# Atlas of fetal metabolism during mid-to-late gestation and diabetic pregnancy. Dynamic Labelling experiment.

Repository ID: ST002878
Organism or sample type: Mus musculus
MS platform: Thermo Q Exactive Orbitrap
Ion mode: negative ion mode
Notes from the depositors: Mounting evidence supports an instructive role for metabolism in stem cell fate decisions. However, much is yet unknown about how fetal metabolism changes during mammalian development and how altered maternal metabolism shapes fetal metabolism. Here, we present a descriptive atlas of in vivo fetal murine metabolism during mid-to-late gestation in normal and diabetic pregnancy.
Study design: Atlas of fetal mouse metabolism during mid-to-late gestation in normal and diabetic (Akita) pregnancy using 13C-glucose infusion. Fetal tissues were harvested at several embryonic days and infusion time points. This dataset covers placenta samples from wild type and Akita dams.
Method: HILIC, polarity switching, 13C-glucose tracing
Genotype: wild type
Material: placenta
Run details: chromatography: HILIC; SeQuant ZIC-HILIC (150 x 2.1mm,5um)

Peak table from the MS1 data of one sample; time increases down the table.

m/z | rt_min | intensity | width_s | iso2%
263.0407 | 10.95 | 1.0e4 | 39 | -
341.9977 | 11.01 | 1.2e5 | 20 | -
345.0077 | 11.01 | 8.8e4 | 23 | -
205.0341 | 11.01 | 8.6e4 | 16 | -
398.9542 | 11.01 | 5.9e4 | 20 | -
308.0566 | 11.01 | 5.5e4 | 164 | -
286.9332 | 11.01 | 4.6e4 | 36 | -
438.9466 | 11.01 | 3.0e4 | 20 | -
376.9434 | 11.01 | 2.9e4 | 23 | -
358.0534 | 11.01 | 2.7e4 | 16 | -
382.9516 | 11.01 | 2.6e4 | 20 | -
480.9292 | 11.01 | 2.6e4 | 20 | -
363.9798 | 11.01 | 2.5e4 | 20 | -
200.9420 | 11.01 | 2.4e4 | 99 | -
366.9897 | 11.01 | 2.4e4 | 20 | -
458.9469 | 11.01 | 2.4e4 | 16 | -
424.9507 | 11.01 | 2.0e4 | 20 | -
168.9893 | 11.01 | 1.9e4 | 20 | -
161.0919 | 11.01 | 1.6e4 | 13 | -
347.9865 | 11.01 | 1.1e4 | 60 | -
187.0236 | 11.01 | 1.1e4 | 19 | -
174.9457 | 11.06 | 2.0e5 | 57 | -
252.9234 | 11.06 | 6.9e4 | 50 | -
260.8916 | 11.06 | 5.4e4 | 26 | -
238.9096 | 11.06 | 5.2e4 | 26 | -
220.8988 | 11.06 | 2.8e4 | 43 | -
187.1187 | 11.06 | 2.7e4 | 16 | -
360.8679 | 11.06 | 2.2e4 | 73 | -
198.9166 | 11.06 | 1.8e4 | 90 | -
305.0444 | 11.06 | 1.7e4 | 26 | -
300.9019 | 11.06 | 1.5e4 | 66 | -
236.9098 | 11.06 | 1.5e4 | 40 | -
295.9656 | 11.06 | 1.5e4 | 43 | -
196.9275 | 11.12 | 4.0e4 | 73 | -
286.0125 | 11.12 | 3.2e4 | 73 | -
307.9942 | 11.12 | 2.3e4 | 60 | -
236.9207 | 11.12 | 2.2e4 | 54 | -
256.8948 | 11.12 | 1.8e4 | 66 | -
218.9096 | 11.12 | 1.6e4 | 43 | -
214.9381 | 11.12 | 1.3e4 | 66 | -
326.0596 | 11.17 | 9.0e4 | 17 | -
368.9981 | 11.17 | 4.5e4 | 20 | -
348.0413 | 11.17 | 3.3e4 | 13 | -
116.9815 | 11.17 | 3.0e4 | 30 | -
287.0514 | 11.17 | 2.7e4 | 13 | -
308.9149 | 11.17 | 1.6e4 | 36 | -
167.9430 | 11.17 | 1.6e4 | 63 | -
319.8983 | 11.17 | 1.5e4 | 66 | -
440.8711 | 11.17 | 1.0e4 | 47 | -
416.8332 | 11.17 | 1.0e4 | 24 | -
131.0700 | 11.17 | 9.1e3 | 30 | -
117.0179 | 11.22 | 1.2e5 | 20 | -
154.9972 | 11.22 | 1.0e5 | 20 | -
279.0719 | 11.22 | 2.9e4 | 17 | -
199.1053 | 11.22 | 2.5e4 | 13 | -
333.0783 | 11.22 | 2.4e4 | 13 | -
198.9354 | 11.22 | 2.3e4 | 66 | -
390.9800 | 11.22 | 1.8e4 | 40 | -
243.0614 | 11.22 | 1.8e4 | 13 | -
261.0066 | 11.22 | 1.4e4 | 16 | -
143.9143 | 11.22 | 1.2e4 | 34 | -
136.8903 | 11.22 | 1.1e4 | 20 | -
304.0601 | 11.28 | 2.1e5 | 20 | -
740.1855 | 11.28 | 1.9e5 | 13 | -
224.9148 | 11.28 | 6.3e4 | 73 | -
762.1672 | 11.28 | 5.8e4 | 13 | -
158.9427 | 11.28 | 3.7e4 | 73 | -
369.5888 | 11.28 | 3.4e4 | 13 | -
134.8932 | 11.28 | 3.1e4 | 47 | -
784.1491 | 11.28 | 2.8e4 | 13 | -
326.0424 | 11.28 | 1.7e4 | 13 | -
153.0656 | 11.34 | 6.4e4 | 17 | -
554.0851 | 11.34 | 5.2e4 | 17 | -
240.8699 | 11.34 | 4.1e4 | 27 | -
615.0899 | 11.34 | 3.0e4 | 24 | -
149.9852 | 11.34 | 2.9e4 | 13 | -
237.8701 | 11.34 | 2.8e4 | 24 | -
238.8690 | 11.34 | 2.7e4 | 24 | -
136.9607 | 11.34 | 2.6e4 | 80 | -
236.8691 | 11.34 | 1.3e4 | 17 | -
264.1598 | 11.34 | 9.2e3 | 17 | -
208.9335 | 11.40 | 7.6e4 | 44 | -
422.0863 | 11.40 | 6.0e4 | 14 | -
286.9113 | 11.40 | 3.5e4 | 37 | -
356.8972 | 11.40 | 1.2e4 | 40 | -
382.8498 | 11.40 | 1.1e4 | 37 | -
166.0459 | 11.40 | 9.5e3 | 30 | -
386.0323 | 11.45 | 1.4e5 | 21 | -
234.9128 | 11.45 | 1.1e5 | 50 | -
486.0785 | 11.45 | 6.6e4 | 17 | -
312.8902 | 11.45 | 4.0e4 | 47 | -
211.1050 | 11.45 | 2.7e4 | 17 | -
234.8712 | 11.45 | 2.3e4 | 24 | -
258.9026 | 11.45 | 2.1e4 | 57 | -
264.9077 | 11.45 | 2.0e4 | 54 | -
234.9315 | 11.45 | 2.0e4 | 66 | -
156.0652 | 11.45 | 1.9e4 | 253 | -
581.9206 | 11.45 | 1.7e4 | 14 | -
94.9823 | 11.45 | 1.7e4 | 54 | -
362.0494 | 11.45 | 1.6e4 | 14 | -
239.8704 | 11.45 | 1.5e4 | 17 | -
609.9093 | 11.45 | 1.4e4 | 14 | -
272.0881 | 11.45 | 1.3e4 | 27 | -
196.8938 | 11.45 | 1.3e4 | 37 | -
408.0142 | 11.45 | 1.1e4 | 14 | -
565.9454 | 11.51 | 1.1e5 | 17 | -
587.9274 | 11.51 | 4.8e4 | 17 | -
156.9538 | 11.51 | 3.8e4 | 54 | -
559.9375 | 11.51 | 2.0e4 | 14 | -
431.0952 | 11.51 | 2.0e4 | 14 | -
398.8718 | 11.51 | 1.6e4 | 40 | -
240.0503 | 11.51 | 1.6e4 | 14 | -
288.9083 | 11.51 | 1.4e4 | 34 | -
338.8946 | 11.51 | 1.2e4 | 43 | -
370.8682 | 11.51 | 1.1e4 | 53 | -
125.8988 | 11.51 | 1.1e4 | 20 | -
103.9975 | 11.51 | 1.1e4 | 161 | -
235.9123 | 11.51 | 1.1e4 | 37 | -
321.8945 | 11.51 | 1.1e4 | 47 | -
305.2146 | 11.51 | 1.0e4 | 14 | -
228.9308 | 11.57 | 1.5e5 | 54 | -
204.0325 | 11.57 | 1.1e5 | 20 | -
248.0225 | 11.57 | 7.6e4 | 20 | -
126.0546 | 11.57 | 3.9e4 | 24 | -
360.8863 | 11.57 | 2.2e4 | 54 | -
420.8540 | 11.57 | 2.0e4 | 50 | -
231.9912 | 11.57 | 2.0e4 | 20 | -
277.9238 | 11.57 | 1.8e4 | 44 | -
321.0104 | 11.57 | 1.5e4 | 47 | -
237.9313 | 11.57 | 1.5e4 | 40 | -
170.0445 | 11.57 | 1.5e4 | 24 | -
209.0291 | 11.57 | 1.4e4 | 57 | -
240.8886 | 11.57 | 1.3e4 | 63 | -
304.9001 | 11.57 | 1.3e4 | 37 | -
268.9237 | 11.57 | 1.3e4 | 40 | -
332.8956 | 11.57 | 1.2e4 | 17 | -
294.9108 | 11.57 | 1.1e4 | 17 | -
601.0072 | 11.62 | 1.1e5 | 17 | -
146.0445 | 11.62 | 9.5e4 | 20 | -
174.0395 | 11.62 | 5.1e4 | 17 | -
244.9048 | 11.62 | 4.6e4 | 54 | -
218.0295 | 11.62 | 4.3e4 | 17 | -
294.9028 | 11.62 | 3.2e4 | 50 | -
402.9937 | 11.62 | 3.0e4 | 17 | -
377.9817 | 11.62 | 2.7e4 | 50 | -
310.8768 | 11.62 | 2.6e4 | 47 | -
380.8607 | 11.62 | 2.3e4 | 54 | -
334.8950 | 11.62 | 2.1e4 | 47 | -
312.9131 | 11.62 | 1.3e4 | 31 | -
622.9890 | 11.68 | 7.4e4 | 17 | -
411.0884 | 11.68 | 1.9e4 | 169 | -
436.8262 | 11.68 | 1.7e4 | 40 | -
376.8601 | 11.68 | 1.7e4 | 47 | -
299.9125 | 11.68 | 1.5e4 | 83 | -
330.9210 | 11.68 | 1.1e4 | 40 | -
246.9909 | 11.74 | 6.0e4 | 24 | -
457.6015 | 11.74 | 3.8e4 | 13 | -
916.2108 | 11.74 | 3.7e4 | 13 | -
145.0129 | 11.74 | 3.2e4 | 23 | -
470.0075 | 11.74 | 1.2e4 | 84 | -
175.0600 | 11.74 | 1.1e4 | 60 | -
345.1268 | 11.79 | 1.8e5 | 17 | -
244.1656 | 11.79 | 7.8e4 | 17 | -
367.1086 | 11.79 | 5.8e4 | 17 | -
421.1219 | 11.79 | 3.1e4 | 17 | -
127.0387 | 11.79 | 3.0e4 | 23 | -
201.0869 | 11.79 | 2.9e4 | 17 | -
171.0285 | 11.79 | 2.4e4 | 17 | -
172.9913 | 11.79 | 1.2e4 | 64 | -
497.0638 | 11.85 | 2.1e5 | 17 | -
519.0455 | 11.85 | 6.5e4 | 17 | -
507.1790 | 11.85 | 4.5e4 | 17 | -
294.1782 | 11.85 | 3.7e4 | 257 | -
443.1039 | 11.85 | 2.3e4 | 17 | -
296.0072 | 11.85 | 1.7e4 | 94 | -
184.0603 | 11.85 | 1.4e4 | 64 | -
133.9903 | 11.85 | 1.3e4 | 64 | -
140.9849 | 11.85 | 1.1e4 | 30 | -
302.9272 | 11.85 | 9.9e3 | 37 | -
291.0543 | 11.90 | 1.8e5 | 23 | -
353.1771 | 11.90 | 1.5e5 | 17 | -
146.0940 | 11.90 | 1.0e5 | 17 | -
419.1487 | 11.90 | 1.0e5 | 17 | -
251.0616 | 11.90 | 9.6e4 | 23 | -
356.1849 | 11.90 | 9.4e4 | 23 | -
115.9193 | 11.90 | 8.9e4 | 30 | -
433.1432 | 11.90 | 7.7e4 | 17 | -
181.0580 | 11.90 | 7.4e4 | 20 | -
269.0724 | 11.90 | 7.2e4 | 17 | -
459.1412 | 11.90 | 7.0e4 | 17 | -
334.1408 | 11.90 | 6.9e4 | 23 | -
143.0812 | 11.90 | 6.4e4 | 23 | -
223.0869 | 11.90 | 5.3e4 | 20 | -
307.0281 | 11.90 | 5.1e4 | 23 | -
154.0608 | 11.90 | 4.9e4 | 50 | -
455.1257 | 11.90 | 4.8e4 | 17 | -
457.0188 | 11.90 | 4.6e4 | 17 | -
267.0357 | 11.90 | 3.9e4 | 17 | -
397.0394 | 11.90 | 3.8e4 | 20 | -
199.0688 | 11.90 | 3.6e4 | 20 | -
